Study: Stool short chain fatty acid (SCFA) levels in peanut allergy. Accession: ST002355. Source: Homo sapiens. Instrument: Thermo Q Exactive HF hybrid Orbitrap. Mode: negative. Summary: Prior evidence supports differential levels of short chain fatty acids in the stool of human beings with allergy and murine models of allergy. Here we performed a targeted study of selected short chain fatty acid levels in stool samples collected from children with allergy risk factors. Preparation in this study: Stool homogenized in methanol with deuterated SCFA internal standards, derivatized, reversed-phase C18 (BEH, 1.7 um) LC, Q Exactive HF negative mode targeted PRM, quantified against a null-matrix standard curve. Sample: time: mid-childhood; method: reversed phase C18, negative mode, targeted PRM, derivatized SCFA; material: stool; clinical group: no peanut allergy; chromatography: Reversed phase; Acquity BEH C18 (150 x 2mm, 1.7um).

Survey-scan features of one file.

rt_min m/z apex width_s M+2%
6.70 416.8477 4.8e3 14 -
6.70 392.8472 4.6e3 2 -
6.70 422.2089 2.2e4 3 29
6.70 473.1549 9.2e3 2 -
6.70 421.2011 8.7e3 3 -
6.70 184.9499 4.9e3 1 -
6.70 300.9324 4.8e3 7 -
6.71 324.9431 6.5e3 63 -
6.71 382.0877 1.8e4 2 -
6.71 178.0617 1.7e4 3 -
6.71 238.0471 1.3e4 3 -
6.71 356.9247 6.3e3 11 -
6.71 226.9007 5.1e3 13 -
6.71 295.8823 5.0e3 6 -
6.71 250.8844 4.8e3 7 -
6.71 267.8872 4.7e3 11 -
6.72 215.0098 2.3e4 2 -
6.72 166.0139 5.6e3 3 -
6.72 196.9216 8.5e3 65 -
6.72 261.8514 8.1e3 60 -
6.72 320.0894 7.4e3 3 -
6.72 155.0706 5.2e3 10 -
6.72 196.9436 4.7e3 13 -
6.73 231.9556 5.6e3 10 -
6.73 423.8439 5.1e3 3 -
6.73 315.8644 4.7e3 14 -
6.73 400.1337 1.3e4 3 -
6.73 194.9664 5.2e3 3 -
6.74 410.1625 9.8e3 2 -
6.74 199.8993 8.8e3 4 -
6.74 329.1037 5.8e3 2 -
6.74 478.1500 4.7e3 2 -
6.74 462.0559 5.4e3 3 -
6.74 280.9387 4.7e3 5 -
6.74 166.0137 5.9e3 2 -
6.75 188.1006 1.7e4 26 -
6.75 264.9097 5.4e3 12 -
6.75 294.9154 4.8e3 4 -
6.76 288.9151 6.1e3 3 -
6.76 240.9031 4.5e3 3 -
6.76 355.1267 9.5e3 3 -
6.76 171.1022 7.6e3 16 -
6.76 187.8732 5.4e3 22 -
6.77 277.0675 8.6e3 18 -
6.77 411.8557 5.3e3 4 -
6.77 156.9869 5.3e3 7 -
6.77 392.8472 4.6e3 3 -
6.77 282.1293 1.1e4 5 -
6.77 185.9157 4.9e3 11 -
6.77 276.9803 4.5e3 12 -
6.78 166.9261 1.9e4 41 -
6.78 319.1053 1.8e4 3 -
6.78 282.9541 9.6e3 64 -
6.78 224.8830 5.5e3 13 -
6.78 244.8884 5.0e3 3 -
6.78 335.1005 7.4e3 2 -
6.78 167.0708 5.9e3 5 -
6.78 166.0137 5.3e3 2 -
6.78 196.9436 5.0e3 5 -
6.78 433.8375 4.5e3 3 -
6.78 243.0120 5.5e3 5 -
6.79 199.8992 8.4e3 3 -
6.79 380.9235 6.0e3 11 -
6.79 298.8880 5.5e3 3 -
6.79 184.9500 5.4e3 5 -
6.79 267.8873 5.1e3 4 -
6.80 365.8899 1.0e4 15 -
6.80 365.1110 7.5e3 2 -
6.80 366.8882 6.2e3 2 -
6.80 165.9301 5.3e3 3 -
6.80 303.9325 4.9e3 3 -
6.81 199.8990 8.6e3 2 -
6.81 163.8968 8.5e3 16 -
6.81 487.1708 7.2e3 2 -
6.81 280.9387 5.6e3 3 -
6.82 314.8745 6.8e3 6 -
6.82 421.8431 5.2e3 4 -
6.82 180.8128 6.2e3 18 -
6.82 271.0506 5.6e3 2 -
6.82 283.9298 5.4e3 3 -
6.82 300.9198 5.0e3 2 -
6.82 377.8445 4.7e3 2 -
6.83 165.0300 1.1e4 4 -
6.83 286.9128 7.0e3 8 -
6.83 469.9138 6.6e3 26 -
6.83 355.8940 5.2e3 2 -
6.83 382.9122 4.8e3 8 -
6.83 252.0629 8.0e3 4 -
6.83 464.8795 7.0e3 8 -
6.83 290.9497 5.5e3 5 -
6.83 323.9389 5.1e3 8 -
6.83 194.9665 4.8e3 3 -
6.83 292.8709 4.6e3 22 -
6.84 430.8623 8.8e3 4 -
6.84 366.9315 8.1e3 7 -
6.84 209.9189 6.6e3 14 -
6.84 228.9942 6.0e3 26 -
6.84 276.9228 5.3e3 5 -
6.84 344.9798 5.2e3 5 -
6.84 160.9148 5.2e3 6 -
6.84 259.9197 5.0e3 8 -
6.84 271.9023 5.0e3 4 -
6.85 199.8994 9.4e3 3 -
6.85 249.9052 7.9e3 3 -
6.85 325.1849 6.9e3 3 -
6.85 288.9150 5.1e3 3 -
6.85 186.9336 6.2e3 3 -
6.85 237.9563 6.2e3 3 -
6.85 198.9223 6.2e3 6 -
6.85 489.8306 5.8e3 2 -
6.86 313.9908 1.7e4 8 -
6.86 199.0973 5.6e3 4 -
6.86 161.8934 5.0e3 3 -
6.86 174.9973 2.6e4 3 -
6.86 170.0975 1.8e4 1 -
6.87 343.8678 2.0e4 4 -
6.87 255.9511 1.8e4 3 -
6.87 367.9072 1.3e4 10 -
6.87 235.9892 1.1e4 3 -
6.87 481.8776 8.4e3 3 -
6.87 323.9098 7.7e3 27 -
6.87 453.9274 6.1e3 10 -
6.87 390.8753 1.3e4 5 -
6.87 350.9244 1.1e4 16 -
6.88 317.1520 1.4e4 4 -
6.89 415.9862 2.1e4 5 -
6.89 349.9955 2.6e4 4 -
6.89 424.0198 2.2e4 5 -
6.89 356.0321 2.2e4 3 -
6.89 197.1090 2.2e4 6 -
6.89 349.0798 1.9e4 5 -
6.89 379.9226 1.8e4 58 -
6.89 252.0752 1.8e4 5 -
6.89 343.0627 1.5e4 3 -
6.89 187.9415 1.5e4 66 -
6.89 305.0011 1.3e4 4 -
6.89 190.8882 1.1e4 6 -
6.90 169.0915 2.6e4 4 -
6.90 182.9212 1.9e4 7 -
6.90 331.0406 1.9e4 5 -
6.90 354.0328 1.6e4 4 -
6.90 213.5324 1.4e4 2 -
6.90 189.0530 1.4e4 2 -
6.90 366.9313 1.1e4 2 -
6.90 264.9349 2.4e4 8 -
6.90 250.9651 2.4e4 7 -
6.90 311.0816 2.2e4 4 -
6.90 383.0176 2.1e4 4 -
6.90 178.0253 1.9e4 3 -
6.90 277.0973 1.7e4 5 -
6.90 314.9246 1.5e4 8 -
6.90 310.9988 1.5e4 7 -
6.90 332.9227 1.2e4 3 -
6.91 258.1038 2.3e4 4 -
6.91 294.9539 2.0e4 4 -
6.91 359.0358 1.9e4 5 -
6.91 283.9138 1.9e4 71 -
6.91 484.1237 1.7e4 4 -
6.91 196.9466 1.3e4 3 -
6.91 487.9857 2.2e4 4 -
6.91 339.9666 1.9e4 6 -
6.92 359.0304 2.5e4 5 -
6.92 337.8897 1.5e4 135 -
6.92 200.9329 1.5e4 21 -
6.92 339.9119 1.4e4 6 -
6.93 233.9469 1.6e4 67 -
6.93 411.8945 1.4e4 3 -
6.93 209.0794 2.4e4 5 -
6.93 211.0919 2.2e4 5 -
6.93 162.0190 1.8e4 3 -
6.93 463.8968 8.6e3 7 -
6.93 248.9190 1.7e4 52 -
6.93 369.8614 1.4e4 50 -
6.93 316.8879 1.3e4 10 -
6.94 244.9480 2.5e4 67 -
6.94 248.9002 2.0e4 58 -
6.94 333.8962 1.4e4 1 -
6.94 187.9415 1.4e4 22 -
6.94 294.8856 1.2e4 25 -
6.94 154.0139 9.8e3 2 -
6.94 214.8918 1.7e4 2 -
6.94 244.9398 1.0e4 3 -
6.95 352.9959 2.4e4 3 -
6.95 292.9095 1.3e4 58 -
6.95 223.9019 1.1e4 3 -
6.95 194.9884 8.5e3 10 -
6.95 305.9719 8.3e3 3 -
6.95 230.9000 7.4e3 8 -
6.95 156.9869 7.0e3 5 -
6.95 252.9969 1.6e4 2 -
6.95 228.9029 1.2e4 1 -
6.95 286.9127 8.6e3 2 -
6.95 366.8881 7.8e3 6 -
6.95 155.0706 6.6e3 4 -
6.96 181.0157 1.3e4 9 -
6.96 202.9609 1.2e4 1 -
6.96 169.0501 7.7e3 5 -
6.96 396.8828 5.1e3 9 -
6.96 249.0311 5.0e3 15 -
6.96 162.8928 1.0e4 65 -
6.96 314.9245 1.0e4 5 -
6.96 405.8771 9.7e3 26 -
6.96 289.9975 6.4e3 2 -
6.96 332.9381 5.5e3 2 -
6.97 403.8792 1.3e4 67 -
6.97 166.9262 1.0e4 3 -
6.97 287.9995 7.6e3 2 -
6.97 323.9388 6.7e3 25 -
6.97 157.0499 1.1e4 38 -
6.97 424.8191 9.5e3 5 -
6.97 271.9250 9.3e3 3 -
6.97 339.9113 8.7e3 2 -
6.97 199.8989 7.9e3 4 -
6.97 327.8976 6.7e3 64 -
6.97 207.8780 6.5e3 18 -
6.97 308.9592 6.3e3 2 -
6.97 204.9367 6.0e3 39 -
6.97 189.9208 5.9e3 1 -
6.97 377.8447 4.7e3 2 -
6.98 174.9151 2.3e4 6 -
6.98 180.9298 1.1e4 7 -
6.98 273.9189 1.0e4 66 -
6.98 159.8932 8.5e3 15 -
6.98 278.9715 8.1e3 5 -
6.98 179.0345 5.1e3 3 -
6.98 258.2683 4.9e3 1 -
6.98 194.9665 4.6e3 1 -
6.98 207.9186 9.9e3 58 -
6.98 172.9821 7.5e3 20 -
6.98 225.9157 6.9e3 62 -
6.98 287.9133 5.3e3 2 -
6.98 243.1240 5.1e3 5 -
6.98 348.8598 5.2e3 3 -
6.98 167.0708 4.9e3 3 -
6.98 184.9499 4.6e3 12 -
6.98 382.9122 4.6e3 5 -
6.98 443.8319 4.6e3 2 -
6.99 241.8827 2.1e4 65 -
6.99 282.9501 1.2e4 66 -
6.99 181.9170 9.7e3 41 -
7.00 248.8916 5.1e3 10 -
7.00 163.0394 4.7e3 2 -
7.01 182.9213 1.5e4 3 -
7.01 151.0393 5.9e3 43 -
7.01 316.0945 5.1e3 2 -
7.01 169.0864 5.0e3 3 -
7.01 209.8337 4.9e3 9 -
7.01 158.0145 4.7e3 3 -
7.02 174.9145 2.4e4 4 -
7.02 213.0556 1.4e4 4 -
7.02 235.8626 1.2e4 12 -
7.02 199.8993 1.0e4 4 -
7.02 323.9098 7.6e3 63 -
7.02 242.8772 6.6e3 10 -
7.02 317.8927 6.4e3 60 -
7.02 354.8968 5.0e3 5 -
7.02 444.8920 4.8e3 4 -
7.02 164.8949 4.8e3 2 -
7.03 215.0097 2.2e4 1 -
7.03 365.8899 8.9e3 21 -
7.03 199.9395 6.7e3 24 -
7.03 171.0195 6.3e3 3 -
7.03 453.9274 5.5e3 4 -
7.03 162.8384 4.8e3 2 -
7.03 189.0529 4.6e3 7 -
7.03 481.8776 5.8e3 11 -
7.03 277.0675 4.5e3 3 -
7.04 182.9212 1.2e4 4 -
7.04 325.9070 5.7e3 14 -
7.04 291.8656 4.6e3 2 -
7.04 224.9134 6.1e3 17 -
7.04 166.9262 1.3e4 18 -
7.05 199.8992 9.7e3 4 -
7.05 335.1005 8.3e3 3 -
7.05 433.8376 4.7e3 6 -
7.05 356.8313 9.6e3 64 -
7.05 329.8390 5.0e3 11 -
7.06 341.0898 1.1e4 3 -
7.06 316.8751 8.1e3 29 -
7.06 168.9233 7.1e3 42 -
7.06 183.9127 6.6e3 6 -
7.06 288.9151 5.8e3 27 -
7.06 189.0166 4.8e3 1 -
7.06 482.8783 4.8e3 11 -
7.06 191.1074 4.5e3 5 -
7.06 295.8822 5.6e3 21 -
7.06 198.9223 4.9e3 5 -
7.07 174.9974 2.2e4 6 -
7.07 181.0167 1.1e4 6 -
7.07 220.9129 5.2e3 51 -
7.07 292.8709 4.8e3 11 -
7.07 154.8978 9.2e3 29 -
7.07 165.9300 6.8e3 8 -
7.07 411.8556 5.3e3 12 -
7.07 363.8764 5.2e3 5 -
7.07 270.9490 5.1e3 13 -
7.07 365.9029 4.6e3 2 -
7.08 196.9216 9.5e3 22 -
7.08 156.8946 8.1e3 48 -
7.08 324.8594 7.1e3 63 -
7.08 377.8445 6.9e3 27 -
7.08 407.8731 8.3e3 12 -
7.08 384.8632 5.8e3 13 -
7.08 267.8872 5.0e3 13 -
7.09 174.9149 2.2e4 4 -
7.09 180.9300 1.1e4 4 -
7.09 228.9637 7.7e3 53 -
7.09 300.9197 5.4e3 13 -
7.09 435.8948 5.3e3 7 -
7.09 443.8319 4.8e3 4 -
7.09 201.9059 4.6e3 10 -
7.10 155.0307 7.6e3 66 -
7.10 223.0284 6.1e3 2 -
7.10 231.9556 5.2e3 31 -
7.10 294.9856 1.4e4 34 -
7.10 363.8894 4.8e3 1 -
7.10 324.9087 4.7e3 2 -
7.10 287.0449 1.2e4 3 -
7.10 170.8704 7.4e3 15 -
7.10 241.0391 7.2e3 3 -
7.10 198.0791 4.9e3 4 -
7.10 172.8674 4.8e3 6 -
7.11 271.9023 5.8e3 14 -
7.12 193.0503 6.5e3 33 -
7.12 166.0139 6.2e3 5 -
7.12 226.9003 5.4e3 4 -
7.12 216.9371 4.7e3 11 -
7.13 165.8938 5.7e3 10 -
7.13 475.8605 5.0e3 8 -
7.13 332.9328 4.8e3 6 -
7.13 355.8559 6.6e3 22 -
7.13 179.9807 5.2e3 2 -
7.13 210.9292 4.8e3 11 -
7.13 174.9967 2.2e4 8 -
7.13 235.9911 1.2e4 14 -
7.13 181.0160 1.1e4 8 -
7.13 318.8755 6.4e3 9 -
7.13 173.1179 6.0e3 59 -
7.13 207.9846 5.7e3 13 -
7.13 237.9078 5.6e3 10 -
7.13 194.9664 5.5e3 9 -
7.13 196.0248 5.0e3 3 -
7.13 222.9195 4.6e3 2 -
7.14 227.0926 1.5e4 36 -
7.14 453.9273 5.1e3 7 -
7.14 356.9247 5.1e3 11 -
7.15 199.8992 1.0e4 7 -
7.15 308.9076 5.2e3 11 -
7.15 344.9796 5.2e3 6 -
7.15 163.0394 4.5e3 2 -
7.15 184.9182 5.8e3 9 -
7.16 182.9213 1.3e4 11 -
7.16 276.9226 4.9e3 4 -
7.16 239.9352 4.6e3 8 -
7.16 215.0098 2.4e4 2 -
7.16 183.9127 6.1e3 12 -
7.16 363.8894 5.6e3 2 -
7.16 423.8438 5.2e3 3 -
7.16 199.9211 5.2e3 5 -
7.17 171.0195 4.7e3 3 -
7.17 416.8477 4.7e3 13 -
7.17 188.1005 4.6e3 3 -
7.18 366.8881 6.2e3 18 -
7.18 392.1837 6.0e3 2 -
7.19 399.9206 1.3e4 66 -
7.19 189.0529 5.7e3 6 -
7.19 280.9386 5.5e3 8 -
7.19 237.8977 5.4e3 10 -
7.19 158.0145 4.6e3 10 -
7.19 404.0856 2.4e4 3 -
7.19 477.0651 2.2e4 3 -
7.19 455.0832 1.9e4 3 -
7.19 166.0139 5.7e3 9 -
7.19 426.0678 5.4e3 2 -
7.19 179.0345 4.9e3 3 -
7.20 327.9745 1.4e4 66 -
7.20 471.0480 1.3e4 3 -
7.20 342.0871 1.0e4 3 -
7.20 399.0486 9.9e3 2 -
7.20 375.8443 9.6e3 46 -
7.20 249.9194 8.4e3 16 -
7.20 265.8514 9.9e3 63 -
7.20 167.0708 5.9e3 5 -
7.20 180.8126 5.9e3 19 -
7.20 265.9111 7.7e3 63 -
7.21 174.9142 2.4e4 7 -
7.21 264.9098 6.0e3 18 -
7.21 224.8830 4.6e3 3 -
7.22 317.0897 5.6e3 3 -
7.22 301.0948 7.7e3 2 -
7.22 324.9431 5.9e3 37 -
7.23 180.9292 1.2e4 7 -
7.23 271.9024 5.1e3 2 -
7.23 415.8675 6.0e3 15 -
7.23 248.8911 5.2e3 6 -
7.24 199.8992 1.1e4 4 -
7.24 339.9119 8.3e3 20 -
7.24 325.8628 8.0e3 63 -
7.24 171.9405 5.1e3 8 -
7.24 222.0020 5.0e3 5 -
